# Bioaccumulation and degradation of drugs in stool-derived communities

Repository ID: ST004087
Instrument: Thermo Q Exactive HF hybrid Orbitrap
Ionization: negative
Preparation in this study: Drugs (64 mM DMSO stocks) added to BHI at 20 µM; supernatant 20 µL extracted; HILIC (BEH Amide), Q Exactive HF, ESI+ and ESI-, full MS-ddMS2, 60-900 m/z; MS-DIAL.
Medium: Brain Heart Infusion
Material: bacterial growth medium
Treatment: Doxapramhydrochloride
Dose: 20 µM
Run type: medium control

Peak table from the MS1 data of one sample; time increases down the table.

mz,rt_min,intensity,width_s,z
115.920,0.45,1.5e6,8,-
181.098,0.45,1.4e6,6,1
162.839,0.45,1.2e6,4,-
175.061,0.45,8.2e5,3,-
128.948,0.45,7.7e5,2,-
187.941,0.45,6.3e5,12,-
187.861,0.45,6.1e5,3,-
173.926,0.45,4.7e5,3,-
189.858,0.45,4.1e5,2,-
102.948,0.45,3.9e5,11,-
257.819,0.45,3.7e5,2,-
255.822,0.45,3.6e5,2,-
180.899,0.45,3.2e5,3,-
232.931,0.45,3.1e5,12,-
151.051,0.45,2.8e5,5,-
119.975,0.45,2.2e5,2,-
99.925,0.45,2.1e5,8,-
248.922,0.45,1.8e5,2,-
129.936,0.45,1.6e5,4,-
139.006,0.45,1.5e5,2,-
170.870,0.45,1.5e5,3,-
136.909,0.45,1.4e5,4,-
437.291,0.45,1.4e5,3,-
292.107,0.45,1.3e5,4,-
277.062,0.45,1.3e5,2,-
100.933,0.46,1.3e6,8,-
160.841,0.46,1.1e6,4,-
94.994,0.46,1.1e6,5,-
130.943,0.46,8.9e5,3,-
242.013,0.46,6.7e5,3,-
123.008,0.46,5.4e5,2,-
129.019,0.46,4.1e5,3,-
164.836,0.46,3.3e5,4,-
159.011,0.46,1.5e5,6,-
221.903,0.46,1.3e5,2,-
116.928,0.47,1.4e6,5,-
167.931,0.47,2.8e5,2,-
225.061,0.47,2.2e5,4,-
117.928,0.47,1.9e5,3,-
240.911,0.47,1.7e5,3,-
229.937,0.47,1.7e5,13,-
102.956,0.47,1.7e5,3,-
204.027,0.47,1.6e5,2,-
119.946,0.47,1.4e5,2,-
377.086,0.47,1.4e5,3,-
231.089,0.47,1.1e6,7,1
214.087,0.47,1.1e6,2,-
189.040,0.47,4.9e5,4,-
222.113,0.47,4.4e5,3,-
215.033,0.47,4.1e5,4,-
140.985,0.47,2.8e5,3,-
421.187,0.47,2.6e5,3,-
187.097,0.47,1.8e5,2,-
129.038,0.47,1.7e5,21,-
217.030,0.47,1.5e5,6,-
296.112,0.47,1.4e5,2,-
100.003,0.47,1.3e5,3,-
208.098,0.48,1.2e6,2,1
172.080,0.48,1.1e6,2,-
173.081,0.48,1.0e6,2,-
184.134,0.48,9.2e5,2,-
198.059,0.48,2.3e5,2,-
194.045,0.48,2.1e5,8,-
152.071,0.48,2.0e5,3,-
150.989,0.48,1.8e5,2,-
159.102,0.49,1.3e6,3,1
138.055,0.49,1.2e6,2,-
313.177,0.49,1.0e6,3,1
226.108,0.49,9.3e5,3,-
228.160,0.49,9.2e5,2,-
276.124,0.49,7.1e5,2,-
194.082,0.49,3.9e5,3,-
262.109,0.49,3.9e5,2,-
112.040,0.49,3.6e5,3,-
158.064,0.49,3.6e5,2,-
170.118,0.49,3.4e5,2,-
256.098,0.49,3.3e5,2,-
285.071,0.49,2.8e5,3,-
101.024,0.49,1.6e6,3,-
116.071,0.49,1.3e6,52,-
268.081,0.49,1.1e6,3,1
260.096,0.49,5.8e5,2,-
115.039,0.49,5.2e5,3,-
423.176,0.49,2.9e5,3,-
300.018,0.49,2.9e5,3,-
258.052,0.49,2.9e5,3,-
206.064,0.49,2.8e5,2,-
242.082,0.49,2.6e5,3,-
380.157,0.49,2.5e5,2,-
186.040,0.49,2.3e5,3,-
325.966,0.49,2.1e5,4,-
169.050,0.49,2.0e5,2,-
157.086,0.49,2.0e5,3,-
325.176,0.49,1.9e5,2,-
327.963,0.49,1.6e5,2,-
335.138,0.49,1.6e5,2,-
369.167,0.49,1.5e5,2,-
336.068,0.49,1.4e5,2,-
266.140,0.49,1.4e5,3,-
255.088,0.49,1.3e5,4,-
251.140,0.49,1.3e5,2,-
214.145,0.50,1.2e6,2,-
401.193,0.50,8.5e5,3,-
212.093,0.50,6.1e5,5,-
341.021,0.50,5.6e5,3,1
283.076,0.50,4.6e5,3,-
182.118,0.50,3.9e5,3,-
128.107,0.50,3.8e5,3,-
387.178,0.50,3.0e5,3,-
154.050,0.50,2.6e5,6,-
500.262,0.50,2.5e5,2,-
168.102,0.50,2.2e5,5,-
216.088,0.50,2.1e5,5,-
295.015,0.50,1.6e5,2,-
239.140,0.51,1.2e6,4,1
262.145,0.51,7.6e5,3,1
130.033,0.51,3.0e5,4,-
248.093,0.51,2.9e5,5,-
269.060,0.51,2.4e5,3,-
332.136,0.51,2.0e5,3,-
347.161,0.51,1.9e5,3,-
125.060,0.51,1.6e5,2,-
456.229,0.51,1.4e5,2,-
132.867,0.51,1.4e5,10,-
250.120,0.51,1.4e5,3,-
210.113,0.51,1.3e5,5,-
98.024,0.51,1.6e6,2,-
162.055,0.51,9.4e5,7,-
285.146,0.51,8.9e5,5,-
401.230,0.51,8.9e5,2,1
156.012,0.51,7.3e5,5,-
145.086,0.51,5.7e5,3,-
153.022,0.51,4.6e5,2,-
248.129,0.51,3.0e5,3,-
269.114,0.51,3.0e5,6,-
268.117,0.51,2.6e5,3,-
435.214,0.51,2.5e5,2,-
239.997,0.51,2.3e5,2,-
236.106,0.51,2.1e5,3,-
331.134,0.51,1.7e5,2,-
232.065,0.51,1.6e5,5,-
341.136,0.51,1.5e5,2,-
201.090,0.51,1.4e5,3,-
343.049,0.52,1.2e6,2,-
172.061,0.52,1.1e6,3,-
190.087,0.52,9.1e5,5,1
225.124,0.52,8.5e5,5,1
197.045,0.52,7.9e5,7,1
244.098,0.52,6.7e5,5,1
194.996,0.52,5.0e5,2,-
387.214,0.52,3.8e5,2,-
138.019,0.52,3.5e5,7,-
345.047,0.52,3.4e5,2,-
232.101,0.52,3.0e5,4,-
259.001,0.52,2.9e5,4,-
256.119,0.52,2.8e5,3,-
231.160,0.52,2.5e5,3,-
213.994,0.52,2.4e5,3,-
323.014,0.52,2.2e5,9,-
201.113,0.52,2.2e5,3,-
254.103,0.52,1.9e5,5,-
267.135,0.52,1.9e5,9,-
246.117,0.52,1.5e5,3,-
397.031,0.52,1.4e5,3,-
238.072,0.52,1.4e5,3,-
154.070,0.52,1.3e5,4,-
127.039,0.53,1.5e6,4,-
128.948,0.53,1.0e6,2,-
354.240,0.53,7.4e5,3,1
255.172,0.53,6.4e5,4,-
157.050,0.53,6.2e5,3,-
163.040,0.53,5.7e5,3,-
174.059,0.53,4.5e5,6,-
199.058,0.53,4.5e5,3,-
124.040,0.53,4.2e5,8,-
370.068,0.53,4.0e5,2,-
435.032,0.53,4.0e5,2,-
178.051,0.53,3.8e5,5,-
259.192,0.53,3.7e5,2,-
391.034,0.53,3.4e5,2,-
181.061,0.53,2.9e5,3,-
269.187,0.53,2.6e5,3,-
297.146,0.53,2.2e5,5,-
127.951,0.53,2.1e5,2,-
272.114,0.53,2.0e5,4,-
85.065,0.53,2.0e5,3,-
237.124,0.53,1.9e5,8,-
179.071,0.53,1.4e5,4,-
79.956,0.53,1.3e5,4,-
187.097,0.53,1.4e6,2,-
230.082,0.53,5.5e5,7,-
152.035,0.53,4.5e5,4,-
230.996,0.53,3.5e5,4,-
93.034,0.53,3.4e5,4,-
273.088,0.53,3.3e5,6,-
253.002,0.53,3.0e5,2,-
143.034,0.53,2.5e5,4,-
119.975,0.53,2.3e5,2,-
396.214,0.53,2.1e5,3,-
292.119,0.53,2.1e5,5,-
388.224,0.53,1.8e5,2,-
327.006,0.53,1.7e5,4,-
286.149,0.53,1.6e5,5,-
101.933,0.53,1.6e5,9,-
341.208,0.53,1.4e5,2,-
139.003,0.54,5.6e5,3,-
224.093,0.54,5.1e5,6,-
110.024,0.54,4.8e5,2,-
512.148,0.54,3.8e5,3,-
253.119,0.54,2.8e5,4,-
203.129,0.54,2.3e5,2,-
182.045,0.54,2.0e5,2,-
466.160,0.54,1.9e5,3,-
114.092,0.54,1.8e5,5,-
464.163,0.54,1.8e5,2,-
223.109,0.54,1.8e5,7,-
322.177,0.54,1.7e5,5,-
123.056,0.54,1.7e5,3,-
333.146,0.54,1.6e5,3,-
167.931,0.54,1.5e5,4,-
399.176,0.54,1.3e5,3,-
382.199,0.55,1.4e6,6,1
238.108,0.55,1.4e6,5,1
271.130,0.55,9.1e5,6,1
283.130,0.55,4.6e5,5,-
214.072,0.55,4.5e5,8,-
355.128,0.55,3.8e5,3,-
177.040,0.55,3.7e5,5,-
166.050,0.55,3.7e5,6,-
309.146,0.55,3.5e5,3,-
329.234,0.55,3.5e5,2,-
299.919,0.55,3.0e5,7,-
188.897,0.55,2.9e5,3,-
256.131,0.55,2.8e5,9,-
340.224,0.55,2.6e5,5,-
358.166,0.55,2.6e5,6,-
190.894,0.55,2.4e5,3,-
242.103,0.55,2.3e5,3,-
272.000,0.55,2.2e5,3,-
289.156,0.55,1.9e5,6,-
157.067,0.55,1.9e5,2,-
211.108,0.55,1.7e5,6,-
355.092,0.55,1.6e5,3,-
302.140,0.55,1.6e5,4,-
139.006,0.55,1.6e5,4,-
266.016,0.55,1.5e5,3,-
321.018,0.55,1.5e5,19,-
96.969,0.55,1.5e5,7,-
202.929,0.55,1.4e5,3,-
271.167,0.56,9.8e5,6,1
126.019,0.56,9.4e5,2,-
173.081,0.56,8.0e5,4,-
242.013,0.56,6.7e5,4,-
143.071,0.56,2.4e5,6,-
164.986,0.56,2.1e5,6,-
299.198,0.56,2.0e5,5,-
274.109,0.56,2.0e5,3,-
396.251,0.56,1.8e5,2,-
385.160,0.56,1.6e5,6,-
99.044,0.56,1.6e5,6,-
319.166,0.56,1.4e5,6,-
196.098,0.56,1.3e5,8,-
369.144,0.56,1.3e5,2,-
285.182,0.56,7.4e5,4,-
330.135,0.56,5.5e5,2,-
71.013,0.56,3.0e5,5,-
317.172,0.56,2.8e5,6,-
241.156,0.56,2.7e5,7,-
451.293,0.56,2.5e5,6,-
329.172,0.56,2.1e5,4,-
339.156,0.56,2.1e5,6,-
252.948,0.56,2.0e5,3,-
117.048,0.56,1.7e5,4,-
315.099,0.56,1.6e5,11,-
239.104,0.56,1.6e5,4,-
352.188,0.56,1.4e5,6,-
95.024,0.57,8.8e5,4,-
153.030,0.57,7.4e5,2,-
167.034,0.57,6.8e5,5,-
182.009,0.57,6.1e5,5,-
250.109,0.57,5.2e5,4,-
309.125,0.57,2.2e5,3,-
224.056,0.57,1.8e5,6,-
249.008,0.57,1.8e5,3,-
305.151,0.57,1.7e5,4,-
437.291,0.57,1.6e5,3,-
258.098,0.57,1.5e5,5,-
188.986,0.57,1.5e5,6,-
189.113,0.57,1.3e5,3,-
182.028,0.57,1.3e5,2,-
216.980,0.58,5.1e5,5,-
275.140,0.58,4.5e5,4,1
249.153,0.58,3.7e5,5,-
257.984,0.58,2.7e5,3,-
244.119,0.58,1.9e5,13,-
341.112,0.58,1.8e5,5,-
109.040,0.58,1.8e5,5,-
321.146,0.58,1.6e5,4,-
185.042,0.58,4.4e5,3,-
205.073,0.58,4.3e5,4,-
147.044,0.58,2.7e5,4,-
272.093,0.58,2.7e5,13,-
199.978,0.58,2.6e5,4,-
207.051,0.58,2.5e5,5,-
264.018,0.58,1.6e5,10,-
179.046,0.58,1.5e5,4,-
275.039,0.58,1.5e5,3,-
326.208,0.58,1.4e5,5,-
71.049,0.58,1.4e5,4,-
286.141,0.58,1.4e5,6,-
206.951,0.58,1.3e5,2,-
94.029,0.58,1.3e5,14,-
255.129,0.59,1.1e6,9,-
159.066,0.59,5.2e5,4,-
274.093,0.59,2.4e5,6,-
333.028,0.59,2.3e5,3,-
143.051,0.59,2.0e5,3,-
123.019,0.59,1.6e5,5,-
227.092,0.59,1.6e5,4,-
209.081,0.59,1.3e5,10,-
142.032,0.60,1.2e6,4,-
186.023,0.60,1.2e6,5,1
229.033,0.60,9.9e5,3,-
260.970,0.60,9.6e5,3,-
323.099,0.60,8.7e5,2,-
257.114,0.60,6.9e5,6,-
279.108,0.60,4.0e5,2,-
244.029,0.60,2.9e5,3,-
301.974,0.60,2.6e5,2,-
199.072,0.60,2.4e5,3,-
278.103,0.60,2.1e5,6,-
377.018,0.60,2.1e5,2,-
334.151,0.60,1.9e5,2,-
290.161,0.60,1.8e5,2,-
250.941,0.60,1.7e5,2,-
217.072,0.60,1.5e5,6,-
289.974,0.60,1.4e5,3,-
220.098,0.61,6.5e5,6,1
228.033,0.61,5.0e5,8,-
303.156,0.61,4.1e5,6,-
295.086,0.61,3.5e5,3,-
108.045,0.61,2.7e5,6,-
204.070,0.61,2.3e5,7,-
184.043,0.61,2.1e5,6,-
72.992,0.61,1.4e5,13,-
226.072,0.61,1.4e5,2,-
245.007,0.61,1.3e5,2,-
305.114,0.61,1.3e6,6,1
198.077,0.61,3.4e5,8,-
202.072,0.61,2.9e5,5,-
128.071,0.61,2.8e5,7,-
245.097,0.61,2.5e5,4,-
212.038,0.61,2.4e5,5,-
283.166,0.61,2.2e5,7,-
140.071,0.61,1.6e5,11,-
175.097,0.61,1.5e5,4,-
278.140,0.61,1.5e5,8,-
295.130,0.61,1.4e5,8,-
356.133,0.61,1.3e5,3,-
257.151,0.62,1.2e6,6,1
202.965,0.62,5.5e5,2,-
180.981,0.62,4.6e5,10,-
171.027,0.62,3.4e5,3,-
185.962,0.62,2.6e5,3,-
241.029,0.62,2.4e5,5,-
216.124,0.62,2.1e5,6,-
227.103,0.62,2.0e5,7,-
180.030,0.62,2.0e5,6,-
318.028,0.62,1.8e5,4,-
303.138,0.62,1.4e5,7,-
331.178,0.62,1.4e5,8,-
205.035,0.62,1.3e5,3,-
139.051,0.63,8.0e5,4,-
206.996,0.63,3.5e5,5,-
288.109,0.63,2.8e5,3,-
240.086,0.63,2.0e5,5,-
371.143,0.63,1.8e5,7,-
95.934,0.63,1.3e5,8,-
125.024,0.63,4.0e5,5,-
445.195,0.63,2.4e5,2,-
293.097,0.63,1.8e5,6,-
152.071,0.63,1.3e5,4,-
189.858,0.64,1.2e6,7,-
257.076,0.64,2.1e5,3,-
286.091,0.64,1.6e5,4,-
366.134,0.64,1.3e5,6,-
320.146,0.65,1.2e6,4,1
144.045,0.65,7.9e5,5,-
334.162,0.65,4.7e5,4,-
235.093,0.65,3.0e5,3,-
178.965,0.65,2.9e5,3,-
349.137,0.65,2.4e5,4,-
78.985,0.65,2.3e5,5,-
352.009,0.65,2.2e5,3,-
139.039,0.65,1.6e5,5,-
394.141,0.65,1.5e5,7,-
185.865,0.65,1.4e5,7,-
224.909,0.66,4.9e5,5,-
263.850,0.66,3.2e5,5,-
141.867,0.66,2.1e5,7,-
